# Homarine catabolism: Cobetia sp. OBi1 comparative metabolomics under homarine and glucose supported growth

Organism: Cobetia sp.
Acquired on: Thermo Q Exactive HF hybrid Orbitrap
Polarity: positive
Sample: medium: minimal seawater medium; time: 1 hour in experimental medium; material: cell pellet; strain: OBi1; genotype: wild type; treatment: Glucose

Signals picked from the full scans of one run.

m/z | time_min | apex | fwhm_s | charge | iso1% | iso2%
294.952 | 6.85 | 1.4e4 | 82 | - | - | -
138.047 | 6.85 | 1.1e4 | 22 | - | - | -
102.055 | 6.86 | 3.9e4 | 36 | - | - | -
123.081 | 6.86 | 1.5e4 | 24 | - | - | -
135.028 | 6.86 | 1.2e4 | 22 | - | - | -
172.097 | 6.86 | 9.0e3 | 28 | - | - | -
107.072 | 6.88 | 6.6e4 | 26 | - | - | -
104.053 | 6.88 | 5.6e4 | 29 | - | - | -
250.051 | 6.88 | 3.6e4 | 42 | - | - | -
261.121 | 6.88 | 3.3e4 | 84 | - | - | -
316.101 | 6.88 | 2.7e4 | 26 | - | - | -
403.058 | 6.88 | 1.4e4 | 24 | - | - | -
164.057 | 6.88 | 1.3e4 | 28 | - | - | -
394.353 | 6.88 | 9.3e3 | 8 | - | - | -
134.097 | 6.88 | 9.2e3 | 22 | - | - | -
210.059 | 6.88 | 8.4e3 | 8 | - | - | -
339.142 | 6.90 | 3.9e4 | 13 | - | - | -
294.119 | 6.90 | 3.8e4 | 32 | - | - | -
276.108 | 6.90 | 2.9e4 | 50 | - | - | -
100.087 | 6.90 | 1.9e4 | 87 | - | - | -
335.979 | 6.90 | 1.8e4 | 76 | - | - | -
339.177 | 6.90 | 8.1e3 | 14 | - | - | -
152.071 | 6.91 | 1.5e4 | 112 | - | - | -
90.046 | 6.91 | 1.3e4 | 22 | - | - | -
194.023 | 6.91 | 1.1e4 | 22 | - | - | -
214.984 | 6.91 | 1.1e4 | 38 | - | - | -
188.129 | 6.91 | 9.6e3 | 50 | - | - | -
87.027 | 6.91 | 8.7e3 | 18 | - | - | -
150.092 | 6.91 | 8.4e3 | 8 | - | - | -
76.076 | 6.95 | 4.3e4 | 21 | - | - | -
164.007 | 6.95 | 2.5e4 | 81 | - | - | -
445.166 | 6.95 | 1.5e4 | 54 | - | - | -
400.888 | 6.95 | 1.3e4 | 35 | - | - | -
140.057 | 6.95 | 1.3e4 | 64 | - | - | -
330.265 | 6.95 | 1.1e4 | 8 | - | - | -
228.233 | 6.95 | 9.0e3 | 20 | - | - | -
235.081 | 6.96 | 1.8e4 | 59 | - | - | -
137.054 | 6.96 | 1.4e4 | 16 | - | - | -
134.035 | 6.96 | 1.3e4 | 20 | - | - | -
115.050 | 6.96 | 9.0e3 | 9 | - | - | -
